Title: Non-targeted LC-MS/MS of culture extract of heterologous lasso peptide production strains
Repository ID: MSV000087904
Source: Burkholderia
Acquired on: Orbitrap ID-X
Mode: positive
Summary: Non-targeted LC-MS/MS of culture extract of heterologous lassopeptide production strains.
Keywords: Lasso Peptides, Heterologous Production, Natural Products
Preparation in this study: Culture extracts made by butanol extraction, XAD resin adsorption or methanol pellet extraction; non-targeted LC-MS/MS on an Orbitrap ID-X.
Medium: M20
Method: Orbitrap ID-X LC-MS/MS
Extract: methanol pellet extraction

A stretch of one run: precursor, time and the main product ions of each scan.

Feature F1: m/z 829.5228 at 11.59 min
strong (>30%): 829.5162
medium (5-30%): 259.1721 260.1751 261.1709 341.1354 409.1984 425.1942 477.2600 493.2549 535.3005 545.3164 561.3174 621.4421 629.3775 661.3763 669.4134 687.4163 713.4413 729.4316 753.4634 797.4896 811.5075

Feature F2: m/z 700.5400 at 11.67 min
strong (>30%): 89.0615 105.0026 115.1142 117.0935 133.0889 173.1576
medium (5-30%): 85.0975 85.1029 87.0459 89.0547 97.1029 99.0821 101.0982 104.9942 115.0778 159.1403 175.1374 177.1162 231.2005 233.1808 291.2237 459.2907

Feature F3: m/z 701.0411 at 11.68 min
strong (>30%): 89.0610 115.1136 117.0928 173.1567 175.1359
medium (5-30%): 81.0709 85.1022 87.0452 97.1024 99.0816 101.0977 105.0019 115.0772 133.0773 133.0880 137.0706 174.1592 231.1982 233.1794 291.2220 349.2653 459.2886

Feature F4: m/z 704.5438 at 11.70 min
strong (>30%): 89.0611 133.0882 563.5158
medium (5-30%): 81.0711 87.0454 90.0645 95.0870 134.0916 137.0709 177.1154 417.3097 445.3402 504.3196 505.3234 551.5145 590.4980
weak (<5%): 91.0556 91.0656 109.1028 131.0721 178.1189 392.3023

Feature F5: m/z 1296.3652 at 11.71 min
strong (>30%): 285.0126 299.0649 355.0731 356.0748 357.0716 359.0321 429.0935
medium (5-30%): 149.0460 223.0654 225.0450 268.9811 281.0543 286.0122 300.0650 301.0620 341.0218 344.9808 360.0322 361.0281 371.1050 430.0913 559.5230

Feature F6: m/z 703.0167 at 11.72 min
strong (>30%): 89.0611 133.0882
medium (5-30%): 87.0454 177.1155 503.3168
weak (<5%): 90.0645 117.0929 131.0725 134.0919 137.0710 173.1570 175.0998 221.1429 459.2889 504.3204

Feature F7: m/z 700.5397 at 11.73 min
strong (>30%): 89.0610 115.1135 117.0928 173.1566 175.1359 233.1793
medium (5-30%): 87.0453 97.0661 97.1026 99.0819 101.0976 105.0021 115.0771 133.0881 159.1402 231.2003 291.2220 349.2669 459.2898
weak (<5%): 83.0864 157.1238 174.1598

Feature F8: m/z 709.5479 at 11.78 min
strong (>30%): 115.0884 413.2841
medium (5-30%): 89.0610 133.0881 327.2075 328.2110 379.3395 397.3500 440.2151 495.2749 496.2790 552.3439 608.4067 664.4706
weak (<5%): 90.0642 116.0723 134.0917 177.0642 177.1148 341.2484 380.3238 439.2135

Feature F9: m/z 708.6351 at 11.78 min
strong (>30%): 89.0609 133.0880 327.2075 495.2752 551.3393
medium (5-30%): 87.0451 115.0883 117.0928 177.1153 239.1529 283.1812 383.1483 439.2118 607.4036 663.4654 708.6389
weak (<5%): 195.1252 221.1422 227.2032 327.0826

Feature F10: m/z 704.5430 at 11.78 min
strong (>30%): 89.0609 133.0880 137.0707 563.5145
medium (5-30%): 81.0711 87.0452 90.0644 91.0555 95.0869 102.0690 109.1027 117.0926 134.0914 177.1152 417.3087 445.3400 504.3206 505.3257 551.5147 590.4944
weak (<5%): 97.1025 392.3055

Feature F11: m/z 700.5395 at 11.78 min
strong (>30%): 115.1135 117.0928 173.1566 175.1358
medium (5-30%): 81.0710 87.0453 89.0609 97.0661 97.1024 99.0818 101.0977 105.0021 115.0771 133.0880 159.1405 231.2002 233.1790 291.2224 349.2660
weak (<5%): 157.1245 174.1591 407.3075

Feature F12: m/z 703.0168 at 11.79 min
strong (>30%): 89.0610 133.0881
medium (5-30%): 87.0454 173.1568 177.1154 503.3164
weak (<5%): 90.0644 115.1136 117.0928 131.0725 134.0916 137.0709 221.1428 459.2893 504.3195

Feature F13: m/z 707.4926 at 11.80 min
strong (>30%): 115.0891
medium (5-30%): 81.0715 89.0558 89.0613 95.0868 115.0788 116.0724 116.0918 117.0946 133.0883 147.1555 377.3260 378.3081 395.3329 496.2819 509.1008 552.3420 587.4261 608.4077 664.4757
weak (<5%): 119.1036 168.8483

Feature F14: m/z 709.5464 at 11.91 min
strong (>30%): 413.2839
medium (5-30%): 89.0610 115.0884 133.0880 327.2072 328.2112 379.3399 439.2128 440.2158 495.2750 496.2786 552.3420 608.4084 664.4717
weak (<5%): 116.0718 134.0916 177.0642 177.1146 201.0648 380.3212 397.3505 413.2166

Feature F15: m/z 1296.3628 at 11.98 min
strong (>30%): 285.0112 299.0630 355.0709 356.0715 359.0292 429.0907
medium (5-30%): 149.0449 225.0434 239.0965 268.9794 281.0529 286.0112 300.0630 324.9882 341.0201 357.0688 360.0274 361.0286 371.1038 372.1049 430.0909 431.0905

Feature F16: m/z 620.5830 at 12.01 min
strong (>30%): 89.0593 133.0856 239.1490
medium (5-30%): 151.0960 177.1122 195.1224
weak (<5%): 87.0437

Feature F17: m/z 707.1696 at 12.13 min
strong (>30%): 115.0884
medium (5-30%): 89.0604 120.9114 133.0875 138.1099 201.0491 357.0762 358.0721 392.3346 395.3298 404.8749 434.9433 495.2762 496.2744 527.7221 552.3370 624.0782 664.4748

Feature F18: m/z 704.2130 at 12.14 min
strong (>30%): 89.0610 133.0881 355.0771 357.0748 431.3249 551.5148 563.5157
medium (5-30%): 90.0644 95.0868 134.0915 137.0707 223.0679 285.0155 287.0125 299.0684 301.0650 356.0779 359.0347 360.0355 361.0335 373.1081 431.0960

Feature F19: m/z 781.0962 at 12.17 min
strong (>30%): 425.2301 493.2917 545.3237 613.3858 763.5252
medium (5-30%): 115.1112 117.0905 173.1532 218.0546 233.1743 257.0779 272.1020 357.1669 407.2192 475.2816 477.2606 507.3079 519.3076 575.3708 587.3704 627.4014 695.4645

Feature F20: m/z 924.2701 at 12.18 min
strong (>30%): 285.0099 299.0620 355.0697 359.0282 429.0890
medium (5-30%): 149.0447 223.0636 225.0430 268.9785 281.0514 341.0184 371.1013 445.1202
weak (<5%): 167.0552 221.0844 297.0833 303.0208 324.9870 342.9964 344.9761 373.0806 415.0385

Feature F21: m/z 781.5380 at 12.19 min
strong (>30%): 613.3865 763.5260 781.5352
medium (5-30%): 173.1533 218.0546 257.0781 272.1018 357.1667 425.2300 475.2809 477.2608 493.2917 507.3075 519.3087 545.3239 575.3707 587.3714 681.4482
weak (<5%): 325.1415 561.3550 627.4009 655.4297

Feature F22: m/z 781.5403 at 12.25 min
strong (>30%): 477.2605 681.4484 763.5253 781.5352
medium (5-30%): 218.0545 257.0780 272.1021 357.1669 425.2302 451.2452 493.2914 559.3398 561.3546 629.4153 643.4321 655.4326 723.4958 749.5092
weak (<5%): 339.1563 463.2453 475.2815 543.3436

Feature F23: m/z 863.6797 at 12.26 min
strong (>30%): 863.6738
medium (5-30%): 313.1807 593.4213 607.4364 621.4517
weak (<5%): 95.0855 95.9601 95.9680 109.1006 273.1883 283.1700 295.1702 341.2118 521.4545 529.4182 543.4326 551.5046 557.4499 573.4862 645.5049 799.6758 848.6317

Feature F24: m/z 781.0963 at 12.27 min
strong (>30%): 477.2600 763.5256
medium (5-30%): 117.0900 173.1525 218.0537 257.0772 272.1011 325.1398 339.1560 340.1632 357.1658 425.2294 451.2449 493.2905 559.3395 561.3542 629.4165 643.4318 655.4337 681.4478 723.4957 749.5102

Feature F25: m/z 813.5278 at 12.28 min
strong (>30%): 259.1734 813.5303
medium (5-30%): 273.1897 287.2043 301.2150 369.2780 381.1693 449.2322 467.2422 517.2941 535.3040 537.4877 557.4236 571.4409 601.3524 619.3635 669.4154 737.4777 755.4904 795.5198
weak (<5%): 95.0853 523.4745

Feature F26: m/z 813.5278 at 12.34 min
strong (>30%): 259.1726 517.2900 669.4092 737.4699 813.5217
medium (5-30%): 273.1882 287.2043 301.2142 369.2764 381.1675 399.1783 449.2294 451.2445 467.2402 535.2996 537.4864 571.4360 601.3467 671.4241 687.4188 755.4797 795.5104

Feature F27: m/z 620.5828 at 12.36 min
strong (>30%): 89.0594 133.0857 239.1491
medium (5-30%): 151.0962 177.1120 195.1226
weak (<5%): 620.5808

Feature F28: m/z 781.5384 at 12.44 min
strong (>30%): 409.2036 410.2071 764.5383
medium (5-30%): 117.0918 189.1501 383.1876 384.1909 491.2811 492.2846
weak (<5%): 89.0602 133.0865 173.1552 218.0567 231.1384 257.0800 272.1031 393.1696 394.1755 395.1870 396.1913 750.5223

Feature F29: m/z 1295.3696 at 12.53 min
strong (>30%): 285.0111 299.0634 355.0709 356.0715 359.0297
medium (5-30%): 149.0450 221.0846 223.0639 225.0436 227.0221 268.9798 281.0527 286.0115 300.0637 341.0196 360.0301 371.1037 372.1022 415.0374 429.0914 430.0922 445.1237

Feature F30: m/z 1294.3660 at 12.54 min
strong (>30%): 285.0098 299.0617 355.0694 359.0276 429.0894
medium (5-30%): 149.0445 221.0839 223.0638 225.0420 268.9783 281.0514 324.9858 341.0181 344.9749 371.1015 415.0374 445.1190
weak (<5%): 167.0555 187.0045 227.0216 342.9962 373.0826

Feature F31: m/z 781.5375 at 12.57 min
strong (>30%): 781.5350
medium (5-30%): 218.0557 257.0791 313.2148 339.1576 354.1812 383.1844 433.3460 449.3407 491.2787 763.5267
weak (<5%): 219.0635 245.1517 271.0947 272.1032 323.1624 353.1728 371.1848 381.2775 409.2007 423.2165 559.3375

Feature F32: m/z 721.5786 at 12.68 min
strong (>30%): 397.2826
medium (5-30%): 115.0884 347.2998
weak (<5%): 83.0863 89.0604 95.0865 109.1022 117.0925 173.1555 187.0773 197.0829 225.0945 391.3383 397.2212 409.3512

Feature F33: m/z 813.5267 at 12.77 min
strong (>30%): 813.5171
medium (5-30%): 231.0618 259.1712 273.1866 287.2025 381.1661 383.1794 409.1964 423.2099 451.2430 465.2224 519.3065 523.4647 571.4368 577.3132 587.3666 601.3461 645.3973 653.4114 671.4205 739.5164 795.5093

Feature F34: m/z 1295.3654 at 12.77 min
strong (>30%): 285.0100 299.0619 355.0696 356.0703 359.0282
medium (5-30%): 149.0445 167.0552 221.0843 223.0634 225.0430 239.0945 268.9786 281.0511 286.0109 300.0623 341.0184 360.0287 371.1013 415.0384 429.0892 430.0893 445.1188

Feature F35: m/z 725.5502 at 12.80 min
strong (>30%): 197.0842
medium (5-30%): 95.0868 107.0870 109.1027 121.1031 135.1189 149.1350 197.0621 413.2837 725.5591
weak (<5%): 89.0609 93.0712 123.1187 133.1031 147.1191 159.1193 161.1350 173.1352 175.1510 201.1672 203.1832 237.1169

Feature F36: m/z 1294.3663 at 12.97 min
strong (>30%): 285.0098 299.0620 355.0698 356.0703 359.0284
medium (5-30%): 149.0445 167.0548 221.0839 223.0635 225.0426 239.0945 268.9786 281.0517 286.0097 300.0621 324.9869 341.0179 360.0292 371.1010 372.1018 429.0902 430.0906

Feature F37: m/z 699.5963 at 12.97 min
strong (>30%): 105.0027
medium (5-30%): 83.0872 85.1030 89.0074 97.1032 104.9938 111.1192 429.3151
weak (<5%): 357.2912

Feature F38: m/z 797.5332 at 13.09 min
strong (>30%): 136.0614 409.1986 410.2018 493.2555 494.2603 682.4492 766.5011 780.5225
medium (5-30%): 89.0593 133.0850 195.1226 199.1787 239.1488 257.0782 272.1011 283.1769 383.1834 426.2311 575.3390 576.3393 590.4636 681.4468

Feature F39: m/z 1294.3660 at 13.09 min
strong (>30%): 285.0101 299.0621 355.0698 356.0706 359.0287 429.0903
medium (5-30%): 149.0447 221.0844 223.0642 225.0431 239.0945 268.9787 281.0513 286.0104 300.0628 341.0182 342.0183 344.9753 360.0279 371.1019 372.1042 430.0894

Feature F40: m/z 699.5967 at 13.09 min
strong (>30%): 105.0020
medium (5-30%): 83.0867 85.1023 89.0068 97.1026 111.1185 429.3123
weak (<5%): 357.2886 699.5997

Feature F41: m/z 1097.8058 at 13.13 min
strong (>30%): 439.2090 495.2708 496.2744 551.3344 552.3380 607.3968 608.4015 664.4633
medium (5-30%): 113.1332 116.9956 211.1107 323.2370 327.0819 383.1469 384.1475 435.3644 436.3658 440.2113 663.4615
weak (<5%): 479.9460 529.6772 605.7236

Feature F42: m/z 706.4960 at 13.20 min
strong (>30%): 439.2126 495.2757 551.3399 607.4037
medium (5-30%): 383.1488 565.5229 663.4668
weak (<5%): 81.0710 89.0610 91.0556 95.0870 115.0885 133.0874 432.3277 433.3325 495.1515 495.1895 552.5184 553.5219

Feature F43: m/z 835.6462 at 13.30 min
strong (>30%): 299.1657 835.6464
medium (5-30%): 89.0593 133.0856 313.1807 579.4070 593.4225 771.6469
weak (<5%): 95.0851 173.0782 177.1116 259.1726 339.1956 355.0709 357.0695 515.4066 529.4197 537.4911 565.3896 607.4365 636.3887 820.6205

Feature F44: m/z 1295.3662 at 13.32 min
strong (>30%): 285.0098 299.0617 355.0694 356.0701 357.0674 359.0280
medium (5-30%): 149.0444 221.0840 225.0427 268.9786 281.0512 286.0101 287.0073 300.0625 341.0184 360.0282 361.0250 371.1012 372.1016 429.0891 430.0885 431.0873

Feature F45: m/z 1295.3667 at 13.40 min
strong (>30%): 285.0100 299.0621 355.0699 356.0705 359.0284
medium (5-30%): 149.0445 221.0843 223.0637 225.0428 268.9785 281.0518 286.0109 300.0632 301.0610 341.0183 357.0681 360.0290 361.0267 371.1024 429.0901 430.0896 431.0879

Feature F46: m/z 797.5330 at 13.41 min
strong (>30%): 341.1358 797.5294
medium (5-30%): 425.1932 507.2702 779.5187
weak (<5%): 89.0593 133.0855 231.0616 243.0619 257.0779 275.1617 325.1413 327.1226 399.1795 411.1796 477.2581 577.3376 585.4704 589.4626 697.4549 763.5312 765.5012

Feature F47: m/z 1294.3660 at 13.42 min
strong (>30%): 285.0103 299.0624 355.0701 359.0286 429.0900
medium (5-30%): 149.0447 167.0556 221.0844 223.0638 225.0430 239.0954 268.9790 281.0518 324.9872 341.0186 344.9766 371.1017 415.0389 445.1209
weak (<5%): 227.0217 373.0807 503.1079

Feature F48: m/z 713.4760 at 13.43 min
strong (>30%): 477.2705 613.3983 695.4764
medium (5-30%): 120.9679 164.0110 257.0830 272.1071 339.1641 340.1700 357.1741 425.2390 451.2551 475.2888 493.3019 545.3288 550.5013 559.3503 561.3646 572.4864 587.3801 655.4368 681.4622

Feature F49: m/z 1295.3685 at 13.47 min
strong (>30%): 285.0128 299.0650 355.0735 356.0740 359.0319
medium (5-30%): 149.0460 221.0865 223.0658 225.0450 268.9812 281.0547 286.0133 300.0658 301.0631 341.0217 357.0719 360.0323 361.0303 371.1057 429.0938 430.0941 431.0927

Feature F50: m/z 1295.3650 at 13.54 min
strong (>30%): 285.0096 299.0616 355.0693 356.0699 359.0280
medium (5-30%): 149.0442 221.0840 223.0630 225.0424 268.9785 281.0511 286.0103 300.0623 301.0591 341.0182 357.0677 360.0283 361.0261 371.1015 429.0891 430.0899 431.0872

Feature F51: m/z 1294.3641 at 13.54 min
strong (>30%): 285.0097 299.0618 355.0694 359.0279 429.0886
medium (5-30%): 149.0444 167.0551 221.0842 223.0634 225.0427 239.0946 268.9783 281.0514 341.0177 344.9759 371.1010 415.0371 445.1191
weak (<5%): 227.0217 303.0202 324.9867 373.0799

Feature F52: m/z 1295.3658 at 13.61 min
strong (>30%): 285.0096 299.0616 355.0693 356.0699 359.0278
medium (5-30%): 149.0443 221.0841 223.0632 225.0424 268.9784 281.0510 286.0102 300.0622 301.0593 341.0180 357.0674 360.0282 361.0251 371.1014 429.0887 430.0896 431.0871

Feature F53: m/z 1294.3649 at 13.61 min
strong (>30%): 285.0101 299.0621 355.0696 359.0283 429.0890
medium (5-30%): 149.0448 167.0556 221.0844 223.0637 225.0430 239.0953 268.9788 281.0515 324.9868 341.0182 344.9765 371.1015 415.0375 445.1203
weak (<5%): 227.0220 283.0310 373.0812

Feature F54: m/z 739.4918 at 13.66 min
strong (>30%): 89.0609 197.0842
medium (5-30%): 87.0449 93.0707 95.0867 107.0871 109.1024 117.0918 121.1028 133.0882 133.1027 135.1183 147.1186 149.0987 149.1344 237.1161
weak (<5%): 119.0870 161.1345 201.1662 211.1014 480.9334 721.4960

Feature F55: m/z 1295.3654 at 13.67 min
strong (>30%): 285.0102 299.0623 355.0702 356.0708 359.0287
medium (5-30%): 149.0444 221.0844 223.0634 225.0428 268.9788 281.0517 286.0105 287.0078 300.0626 341.0185 357.0679 360.0292 361.0266 371.1021 429.0903 430.0906 431.0887

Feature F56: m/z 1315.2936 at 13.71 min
strong (>30%): 125.8667 128.9636 400.7283 520.6379

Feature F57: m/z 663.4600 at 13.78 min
strong (>30%): 439.2032 495.2654 551.3280 663.4635
medium (5-30%): 383.1409 607.3907
weak (<5%): 89.0593 327.0779 522.4592

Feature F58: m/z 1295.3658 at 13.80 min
strong (>30%): 285.0102 299.0623 355.0700 356.0706 359.0287 429.0899
medium (5-30%): 149.0448 167.0553 221.0846 223.0638 225.0431 268.9788 281.0520 286.0107 300.0632 341.0184 342.0186 360.0289 371.1018 372.1030 430.0902 445.1201

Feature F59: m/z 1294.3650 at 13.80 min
strong (>30%): 285.0097 299.0618 355.0692 359.0277 429.0884
medium (5-30%): 149.0447 167.0555 221.0843 223.0638 225.0429 227.0222 239.0948 268.9784 281.0513 324.9863 341.0178 344.9758 371.1009 415.0371 445.1190
weak (<5%): 283.0306 373.0802

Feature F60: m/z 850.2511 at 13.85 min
strong (>30%): 285.0099 299.0619 355.0697 359.0283
medium (5-30%): 91.0567 149.0442 223.0634 225.0428 268.9783 281.0512 341.0181 371.1014 429.0890 445.1219
weak (<5%): 167.0550 221.0843 239.0945 297.0817 303.0200 344.9751 373.0804 415.0374

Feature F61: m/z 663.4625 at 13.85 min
strong (>30%): 439.2037 495.2660 551.3287 663.4649
medium (5-30%): 383.1412 607.3914
weak (<5%): 89.0593 327.0784 365.2112 522.4579

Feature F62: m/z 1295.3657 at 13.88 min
strong (>30%): 285.0096 299.0616 355.0693 356.0699 357.0673 359.0277 360.0281
medium (5-30%): 149.0441 225.0422 268.9782 281.0509 286.0099 287.0072 300.0621 301.0595 341.0175 361.0259 371.1011 372.1021 429.0891 430.0900 431.0873

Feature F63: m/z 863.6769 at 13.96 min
strong (>30%): 313.1812 863.6765
medium (5-30%): 607.4379
weak (<5%): 95.0851 95.9605 95.9680 109.1008 273.1889 298.1586 327.1963 341.2111 529.4180 543.4373 551.5035 573.4821 593.4227 607.5488 621.4523 635.4481 645.5067 795.5433 799.6772
